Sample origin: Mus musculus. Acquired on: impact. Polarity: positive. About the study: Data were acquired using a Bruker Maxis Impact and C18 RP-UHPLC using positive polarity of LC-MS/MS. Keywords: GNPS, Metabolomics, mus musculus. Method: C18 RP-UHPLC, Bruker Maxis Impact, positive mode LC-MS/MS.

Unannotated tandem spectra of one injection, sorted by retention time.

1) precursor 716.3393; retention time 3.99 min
(70.0641 142);
(120.0772 171);
(136.0719 589);
(228.1279 177);
(229.1495 310);
(233.1223 999);
(234.1253 162);
(243.1040 183);
(261.1172 568);
(345.1372 470);
(357.1426 192);
(399.1607 137);
(442.1877 830);
(443.1917 267);
(470.2235 164);
(504.2053 167);
(545.2246 178);
(617.2940 307)

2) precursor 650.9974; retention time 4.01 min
(70.0636 61);
(120.0761 999);
(121.0792 100);
(129.0976 129);
(141.0967 139);
(169.0911 207);
(186.1172 72);
(199.1000 126);
(217.1257 328);
(219.1413 809);
(220.1439 115);
(227.0945 361);
(245.1196 134);
(247.1349 414);
(248.1381 63);
(318.1698 63);
(326.1602 179);
(374.1577 59)

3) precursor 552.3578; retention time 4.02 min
(70.0632 55);
(86.0931 51);
(183.1428 354);
(184.1462 43);
(211.1368 512);
(212.1403 74);
(229.1464 999);
(230.1489 131);
(324.2180 105);
(342.2275 63);
(439.2762 45);
(552.3577 129)

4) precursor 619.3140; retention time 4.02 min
(120.0761 743);
(169.0905 141);
(204.1270 143);
(217.1256 320);
(219.1412 999);
(220.1441 142);
(227.0948 381);
(245.1201 205);
(247.1353 566);
(318.1708 96);
(326.1599 322);
(351.1910 250);
(450.2557 116);
(460.7327 165);
(461.2338 113);
(473.2244 100);
(496.2490 100);
(539.9878 170)

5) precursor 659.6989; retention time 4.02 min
(86.0937 166);
(101.0668 182);
(129.0970 999);
(130.0602 271);
(159.0853 922);
(200.1322 247);
(231.1619 227);
(298.1064 218);
(315.1341 166);
(439.7304 437);
(440.2315 249);
(496.2701 245);
(496.7716 159);
(539.2941 221);
(539.7931 183);
(595.8339 260);
(596.3389 154);
(616.8388 145)

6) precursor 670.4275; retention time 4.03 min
(86.0931 275);
(120.0770 171);
(129.0970 198);
(131.0758 208);
(159.0709 190);
(186.1165 476);
(199.1731 598);
(214.1107 771);
(227.1671 999);
(228.1689 150);
(313.1768 210);
(326.2311 269);
(327.1915 254);
(440.2729 362);
(473.2593 580);
(474.2619 152);
(511.3412 185);
(539.3384 250)

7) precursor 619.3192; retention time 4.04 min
(120.0771 869);
(141.0979 120);
(169.0923 140);
(199.1019 139);
(204.1285 161);
(217.1272 315);
(219.1433 999);
(220.1460 139);
(227.0967 435);
(245.1223 225);
(247.1370 557);
(326.1623 346);
(351.1937 252);
(450.2610 117);
(460.7366 146);
(477.9779 136);
(539.9921 343);
(558.0040 123)

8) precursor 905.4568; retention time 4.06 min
(120.0771 69);
(217.1274 118);
(227.0964 163);
(245.1218 103);
(247.1355 101);
(316.1572 69);
(318.1728 89);
(344.1729 999);
(345.1759 173);
(415.2233 70);
(491.2397 92);
(534.2934 70);
(562.2889 109);
(588.2879 568);
(589.2909 205);
(659.3246 176);
(660.3297 64);
(905.4560 266)

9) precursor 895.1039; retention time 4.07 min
(120.0785 178);
(295.1352 186);
(323.1663 459);
(392.1871 664);
(395.2227 234);
(410.1976 362);
(491.2547 303);
(526.2630 240);
(580.7468 175);
(601.3260 900);
(602.3281 221);
(640.3577 999);
(641.3602 333);
(673.3280 182);
(685.8137 217);
(686.3165 171);
(882.9240 181);
(883.4247 185)

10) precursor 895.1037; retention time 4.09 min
(120.0784 186);
(159.1091 161);
(295.1356 199);
(296.1559 158);
(323.1667 435);
(392.1868 650);
(395.2213 233);
(410.1968 404);
(491.2537 298);
(526.2634 242);
(543.3043 157);
(580.7476 175);
(640.3569 999);
(641.3603 337);
(673.3278 167);
(685.8151 211);
(882.9260 174);
(883.4252 181)

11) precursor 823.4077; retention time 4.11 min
(120.0783 317);
(159.1093 281);
(187.1048 247);
(244.1254 239);
(295.1357 308);
(323.1658 585);
(392.1864 999);
(395.2221 292);
(410.1960 506);
(473.2045 384);
(491.2538 245);
(526.2635 282);
(578.2699 382);
(578.7728 263);
(640.3571 761);
(641.3585 269);
(775.3809 430);
(775.8805 309)

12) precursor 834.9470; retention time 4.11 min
(136.0726 724);
(169.1306 234);
(181.0938 496);
(197.1253 222);
(229.1507 664);
(258.1042 138);
(275.0985 207);
(292.1245 999);
(293.1270 151);
(310.2071 107);
(421.1654 610);
(422.1679 180);
(617.2837 133);
(624.8683 293);
(625.3701 240);
(689.3865 100);
(730.3693 137);
(834.9471 614)

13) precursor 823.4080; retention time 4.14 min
(120.0786 344);
(159.1102 324);
(226.1144 247);
(244.1245 674);
(295.1341 344);
(323.1668 582);
(392.1869 999);
(395.2210 303);
(410.1971 466);
(473.2030 391);
(491.2538 227);
(526.2618 229);
(578.2697 350);
(578.7728 232);
(640.3569 710);
(641.3589 277);
(775.3790 337);
(775.8810 296)

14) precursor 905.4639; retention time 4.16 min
(136.0730 148);
(181.0936 102);
(199.1040 104);
(217.1293 150);
(227.0985 366);
(245.1237 158);
(268.1608 157);
(292.1241 109);
(326.1659 403);
(330.1972 191);
(471.2164 158);
(491.2426 999);
(492.2462 265);
(570.2835 155);
(735.3601 631);
(736.3637 296);
(740.3874 126);
(905.4636 339)

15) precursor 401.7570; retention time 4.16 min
(70.0665 85);
(110.0690 461);
(120.0780 70);
(138.0638 92);
(166.0585 336);
(178.1309 130);
(183.1500 93);
(211.1416 104);
(223.1509 586);
(229.1496 303);
(233.1347 89);
(234.1201 190);
(251.1457 999);
(252.1468 150);
(261.1319 100);
(279.1403 95);
(364.2289 266);
(376.1904 189)

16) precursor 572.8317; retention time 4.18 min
(70.0644 79);
(110.0684 234);
(120.0791 57);
(129.0997 101);
(171.1455 55);
(183.1466 59);
(199.1395 72);
(201.1182 85);
(223.1518 86);
(229.1147 158);
(229.1504 999);
(230.1542 168);
(251.1460 109);
(259.1242 110);
(343.1546 246);
(365.1868 105);
(456.2363 79);
(565.3016 203)

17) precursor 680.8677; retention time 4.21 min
(70.0648 43);
(110.0694 59);
(171.0734 40);
(189.0836 68);
(217.0775 151);
(229.1507 999);
(230.1536 138);
(251.1456 62);
(316.1451 52);
(494.2270 40);
(559.2266 45);
(672.3096 49)

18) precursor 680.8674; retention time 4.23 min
(70.0647 56);
(110.0692 82);
(171.0732 45);
(189.0835 81);
(217.0782 166);
(229.1508 999);
(230.1537 134);
(251.1454 61);
(316.1455 54);
(365.1871 45);
(494.2279 42);
(559.2275 49);
(672.3096 58)

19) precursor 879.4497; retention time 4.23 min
(101.0691 99);
(199.1769 85);
(217.1299 155);
(227.1713 91);
(245.1240 182);
(263.0979 79);
(281.1088 60);
(355.2289 198);
(360.1497 194);
(361.1535 42);
(428.1752 69);
(471.1806 63);
(525.2264 999);
(526.2300 314);
(527.2316 54);
(635.2725 80);
(653.2839 110);
(879.4487 237)

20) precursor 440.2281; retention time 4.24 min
(86.0944 160);
(101.0684 151);
(120.0786 999);
(121.0824 113);
(157.0974 83);
(166.0834 365);
(199.1768 200);
(211.1431 74);
(217.1288 125);
(227.1723 113);
(235.1035 72);
(274.2129 331);
(275.2188 90);
(335.2312 145);
(353.2420 514);
(360.1477 132);
(371.2537 348);
(438.2780 596)

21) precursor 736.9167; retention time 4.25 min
(86.0954 268);
(155.0784 431);
(183.1455 636);
(211.1405 999);
(216.0943 519);
(217.0780 576);
(234.1031 436);
(242.1452 255);
(324.2222 565);
(399.1950 307);
(441.2993 876);
(507.2845 370);
(507.7856 278);
(512.2764 288);
(593.2961 459);
(625.3638 288);
(706.3788 704);
(707.3807 291)

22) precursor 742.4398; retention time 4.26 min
(127.0839 161);
(155.0785 488);
(183.1461 620);
(211.1401 851);
(231.1667 275);
(284.1349 217);
(302.1441 255);
(324.2234 383);
(371.2032 140);
(399.1960 300);
(441.2995 999);
(442.3036 265);
(484.2828 250);
(512.2800 339);
(597.3661 192);
(625.3608 355);
(626.3618 145);
(742.4360 538)

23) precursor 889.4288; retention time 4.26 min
(120.0782 341);
(295.1365 253);
(296.1570 228);
(323.1664 634);
(392.1861 932);
(393.1874 274);
(395.2221 333);
(410.1969 466);
(491.2536 304);
(526.2600 317);
(572.2328 340);
(640.3567 999);
(641.3578 349);
(673.3295 266);
(677.3022 359);
(677.8019 268);
(874.4063 321);
(874.9115 348)

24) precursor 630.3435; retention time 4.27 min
(70.0639 65);
(110.0690 140);
(183.1479 40);
(187.1048 277);
(215.0991 102);
(223.1538 47);
(229.1509 999);
(230.1537 125);
(244.0876 57);
(251.1456 77);
(344.1393 63);
(458.1813 104);
(494.2280 53);
(571.2629 80);
(607.3143 47)

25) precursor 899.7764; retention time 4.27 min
(120.0789 295);
(146.1145 372);
(212.1347 203);
(226.1142 279);
(295.1355 292);
(296.1545 230);
(323.1659 574);
(392.1860 999);
(395.2223 219);
(410.1977 447);
(471.2497 395);
(491.2545 412);
(526.2617 274);
(654.3748 557);
(655.3693 259);
(685.8165 225);
(686.3145 249);
(883.4270 208)

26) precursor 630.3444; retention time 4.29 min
(70.0645 93);
(110.0693 148);
(183.1461 44);
(187.1050 376);
(215.0994 118);
(223.1503 66);
(229.1507 999);
(230.1535 140);
(244.0901 41);
(251.1443 57);
(344.1386 45);
(365.1852 43);
(458.1807 108);
(461.2691 54);
(494.2281 56);
(571.2629 95);
(607.3122 55)

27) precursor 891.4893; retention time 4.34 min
(136.0728 587);
(169.1306 215);
(181.0938 399);
(183.1456 155);
(197.1252 197);
(211.1402 178);
(258.1035 134);
(275.0981 199);
(292.1246 999);
(293.1280 170);
(342.2331 458);
(421.1653 733);
(422.1677 155);
(617.2840 134);
(681.4090 353);
(681.9098 265);
(730.3657 191);
(891.4882 862)

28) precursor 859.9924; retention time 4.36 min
(169.1299 645);
(197.1248 490);
(211.1398 276);
(230.1096 675);
(231.1663 348);
(240.0937 343);
(258.1040 780);
(338.1292 236);
(437.1972 329);
(441.2997 320);
(615.8603 375);
(616.3629 266);
(730.9415 487);
(731.4426 408);
(850.4852 393);
(850.9852 389);
(851.4885 258);
(859.9918 999)

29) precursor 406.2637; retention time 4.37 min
(86.0950 179);
(120.0782 999);
(121.0816 82);
(146.1144 199);
(233.1604 262);
(234.1651 42);
(259.1974 66)

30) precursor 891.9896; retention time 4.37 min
(136.0723 678);
(169.1305 269);
(181.0943 475);
(183.1450 199);
(197.1249 284);
(211.1404 225);
(292.1237 999);
(293.1218 169);
(323.1667 219);
(342.2333 488);
(392.1877 191);
(421.1651 535);
(422.1689 186);
(640.3563 173);
(681.4099 270);
(681.9112 273);
(730.3634 167);
(891.9888 576)

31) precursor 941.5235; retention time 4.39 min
(136.0728 395);
(169.1303 121);
(181.0939 242);
(211.1402 126);
(231.1664 140);
(292.1243 695);
(421.1653 549);
(441.3004 230);
(615.8615 138);
(617.2835 128);
(730.3671 189);
(730.9428 211);
(731.4438 164);
(825.9415 186);
(826.4430 169);
(882.4833 150);
(882.9850 149);
(941.5239 999)

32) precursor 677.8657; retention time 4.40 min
(150.0554 360);
(171.1460 651);
(199.1042 317);
(199.1403 999);
(200.1437 139);
(227.0981 637);
(245.1247 157);
(249.1225 261);
(298.2071 188);
(326.1657 241);
(342.1760 341);
(427.2639 148);
(455.2569 402);
(456.2610 139);
(472.2843 155);
(475.2153 298);
(583.3147 788);
(584.3175 311)

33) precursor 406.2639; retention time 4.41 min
(86.0946 319);
(120.0583 57);
(120.0786 999);
(121.0816 57);
(143.0842 63);
(145.0983 75);
(146.1160 236);
(147.1151 65);
(183.1453 56);
(185.1287 58);
(187.1368 55);
(211.1442 53);
(233.1588 221);
(259.1966 68);
(261.1568 60);
(335.2384 54);
(353.2437 155);
(369.2476 55)

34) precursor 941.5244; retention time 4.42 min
(136.0730 401);
(181.0939 242);
(211.1405 127);
(231.1663 133);
(292.1247 691);
(421.1660 550);
(422.1688 126);
(441.3008 229);
(615.8632 136);
(617.2844 129);
(730.3674 186);
(730.9428 199);
(731.4440 156);
(825.9420 177);
(826.4438 156);
(882.4847 147);
(882.9852 143);
(941.5242 999)

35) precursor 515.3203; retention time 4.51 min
(110.0682 85);
(183.1449 60);
(211.1440 51);
(245.1815 42);
(251.1498 52);
(355.2603 61);
(365.1890 183);
(397.3019 76);
(413.2603 297);
(414.2636 999);
(415.2676 240);
(432.2796 58);
(478.2721 80)

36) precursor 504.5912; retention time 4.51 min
(213.1600 40);
(337.2475 41);
(355.2586 999);
(356.2622 274);
(373.2687 219);
(374.2719 51)

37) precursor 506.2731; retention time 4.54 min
(213.1605 45);
(355.2596 999);
(356.2630 297);
(373.2696 208);
(374.2734 58);
(413.2613 60)

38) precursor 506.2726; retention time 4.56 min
(213.1593 52);
(355.2589 999);
(356.2625 307);
(373.2690 206);
(374.2732 59);
(413.2628 65)

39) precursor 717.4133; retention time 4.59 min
(169.1315 240);
(197.1253 563);
(199.1041 343);
(227.0991 999);
(231.1666 234);
(296.1926 698);
(297.1954 189);
(298.1702 140);
(326.1666 470);
(327.1665 137);
(342.1759 287);
(395.2602 359);
(455.2605 401);
(457.2609 545);
(458.2628 140);
(492.3131 159);
(583.3152 550);
(584.3176 216)

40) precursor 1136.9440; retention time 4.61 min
(147.0735 81);
(260.1558 86);
(342.1757 93);
(455.2581 125);
(504.2742 54);
(601.3263 999);
(602.3287 330);
(603.3318 63);
(638.3423 73);
(700.3934 63);
(887.9550 53);
(888.4570 49);
(1032.5953 102);
(1033.5991 54)

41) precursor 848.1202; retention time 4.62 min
(183.1460 372);
(187.1408 971);
(188.1432 124);
(211.1406 394);
(212.1432 67);
(215.1354 458);
(245.1820 128);
(316.1812 103);
(342.2336 999);
(343.2368 244);
(431.2072 164);
(530.2755 73);
(552.3674 102);
(607.3123 82);
(779.4274 73);
(844.4741 116);
(844.9750 251);
(845.4766 142)

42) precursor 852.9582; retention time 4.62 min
(130.0471 415);
(136.0733 447);
(147.0739 647);
(169.1321 403);
(187.1412 358);
(197.1251 614);
(211.1392 351);
(217.1272 359);
(227.0978 467);
(235.1394 467);
(245.1244 388);
(260.1572 469);
(296.1925 398);
(340.1565 351);
(342.1767 573);
(455.2604 713);
(601.3248 999);
(602.3285 333)

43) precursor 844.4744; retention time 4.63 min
(183.1461 353);
(187.1409 944);
(188.1436 103);
(211.1408 389);
(215.1355 440);
(245.1824 114);
(316.1816 94);
(342.2339 999);
(343.2369 204);
(431.2078 161);
(530.2750 70);
(552.3681 96);
(607.3120 75);
(673.8600 60);
(778.9276 64);
(779.4309 59);
(809.3682 62);
(844.4739 190)

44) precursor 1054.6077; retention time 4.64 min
(136.0733 216);
(199.1767 180);
(227.1715 314);
(258.1043 152);
(292.1242 372);
(390.2329 163);
(421.1663 305);
(441.3011 286);
(518.2897 245);
(534.2485 171);
(619.3370 121);
(647.3307 640);
(648.3338 216);
(843.4480 123);
(939.0263 124);
(939.5240 126);
(956.5320 131);
(1054.6078 999)

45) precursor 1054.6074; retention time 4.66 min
(136.0726 329);
(181.0938 164);
(199.1769 255);
(211.1399 171);
(227.1717 480);
(258.1045 218);
(292.1243 539);
(390.2325 244);
(421.1658 428);
(441.3013 365);
(518.2882 281);
(534.2485 199);
(619.3342 162);
(647.3304 675);
(648.3348 251);
(939.0257 153);
(956.5313 161);
(1054.6069 999)

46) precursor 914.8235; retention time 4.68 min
(201.1192 349);
(226.1140 269);
(227.0981 704);
(249.1222 280);
(300.1848 268);
(326.1637 473);
(340.1573 501);
(342.1751 273);
(453.2366 456);
(455.2575 379);
(475.2156 786);
(476.2195 261);
(583.3147 999);
(584.3174 403);
(635.3431 246);
(638.3413 318);
(653.3519 795);
(654.3564 342)

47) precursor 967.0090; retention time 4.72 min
(136.0735 236);
(197.1253 235);
(199.1053 256);
(217.1298 289);
(227.0987 751);
(235.1398 310);
(245.1248 292);
(249.1230 293);
(263.1343 250);
(296.1927 291);
(326.1660 467);
(342.1753 340);
(455.2585 468);
(475.2150 945);
(583.3162 999);
(584.3188 363);
(638.3405 397);
(888.4595 263)

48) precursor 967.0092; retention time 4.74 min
(136.0734 273);
(197.1247 276);
(199.1039 255);
(217.1303 331);
(227.0991 921);
(235.1398 346);
(245.1248 324);
(249.1225 323);
(263.1333 266);
(296.1922 270);
(326.1662 443);
(342.1764 359);
(455.2598 426);
(475.2160 851);
(583.3163 999);
(584.3174 368);
(638.3419 425);
(887.9557 267)

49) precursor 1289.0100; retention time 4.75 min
(199.1045 80);
(227.0988 328);
(249.1229 76);
(326.1660 320);
(342.1762 80);
(455.2592 133);
(475.2157 999);
(476.2184 230);
(583.3163 606);
(584.3188 211);
(603.2731 83);
(638.3414 107);
(887.9557 129);
(888.4587 115);
(1032.5946 132);
(1033.5972 72);
(1057.5266 300);
(1058.5295 163)

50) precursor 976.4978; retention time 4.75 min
(136.0735 678);
(217.1301 894);
(226.1141 238);
(227.0980 310);
(235.1401 999);
(245.1235 492);
(263.1342 501);
(326.1600 207);
(340.1544 429);
(360.1863 228);
(475.2189 436);
(578.2921 202);
(583.3168 185);
(700.3487 240);
(709.6906 247);
(710.0262 283);
(710.3582 234);
(757.3929 189)

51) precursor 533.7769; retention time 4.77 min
(120.0783 999);
(121.0815 111);
(141.0995 82);
(169.0954 130);
(180.0994 559);
(199.1051 192);
(217.1296 317);
(218.1323 72);
(219.1458 297);
(227.0996 354);
(245.1241 286);
(247.1405 189);
(318.1757 75);
(326.1660 104);
(362.2277 81);
(374.1659 76);
(465.2491 92);
(471.2145 83)

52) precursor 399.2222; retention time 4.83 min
(107.0474 292);
(108.0788 171);
(126.0876 116);
(150.0887 221);
(166.0840 47);
(167.0914 72);
(168.0990 999);
(169.1021 126);
(214.1192 315);
(274.1395 516);
(275.1437 144);
(275.1704 79);
(293.1798 126);
(339.2018 85)

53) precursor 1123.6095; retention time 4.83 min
(147.0733 81);
(245.1252 68);
(260.1564 88);
(340.1561 124);
(342.1743 99);
(453.2393 63);
(455.2589 129);
(601.3260 999);
(602.3288 353);
(603.3301 69);
(638.3413 131);
(700.3939 68);
(867.9526 62);
(868.4576 61);
(871.4605 63);
(933.5260 71);
(1032.5963 188);
(1033.5986 101)

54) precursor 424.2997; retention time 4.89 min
(143.0829 71);
(209.1284 74);
(225.1587 77);
(227.1386 104);
(235.1439 118);
(245.1491 217);
(253.1551 113);
(271.1651 230);
(285.1808 85);
(297.1808 122);
(311.1961 71);
(317.2213 162);
(335.2317 529);
(336.2350 125);
(353.2421 999);
(354.2459 260);
(371.2523 276);
(372.2556 73)

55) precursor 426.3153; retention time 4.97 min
(135.1149 154);
(145.0974 109);
(147.1142 135);
(154.1223 95);
(159.1139 329);
(161.1285 137);
(169.1309 128);
(173.1296 95);
(199.1454 105);
(223.1441 89);
(294.2364 89);
(319.2346 98);
(337.2449 500);
(338.2481 119);
(353.2433 117);
(355.2585 999);
(356.2608 227);
(373.2708 217)

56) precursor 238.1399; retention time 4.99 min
(108.0800 51);
(109.0639 66);
(136.1094 265);
(148.0736 179);
(150.1234 45);
(178.1191 999);
(179.1223 109);
(238.1396 134)

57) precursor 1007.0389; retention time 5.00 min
(199.1046 292);
(201.1217 423);
(226.1145 264);
(227.0979 696);
(249.1233 226);
(300.1873 438);
(326.1664 649);
(340.1558 531);
(342.1760 254);
(453.2397 340);
(455.2578 238);
(463.2498 334);
(475.2160 843);
(476.2196 362);
(583.3158 999);
(584.3163 302);
(638.3422 390);
(809.4059 288)

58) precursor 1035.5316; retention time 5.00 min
(120.0785 250);
(187.1046 131);
(212.1360 120);
(226.1154 163);
(295.1349 171);
(313.1430 121);
(323.1670 532);
(392.1872 542);
(393.1882 125);
(395.2207 184);
(410.1977 394);
(491.2540 379);
(526.2598 215);
(543.3102 137);
(640.3572 999);
(641.3583 323);
(673.3251 142);
(922.4539 130)

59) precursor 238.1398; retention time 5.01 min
(109.0621 89);
(109.0983 45);
(119.0847 75);
(121.0865 55);
(136.1091 280);
(137.0927 90);
(148.0718 257);
(150.1223 96);
(178.1190 999);
(179.1224 93);
(238.1380 138)

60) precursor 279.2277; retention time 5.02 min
(173.0490 93);
(201.0433 999);
(202.0455 136);
(219.0531 879);
(220.0559 77)
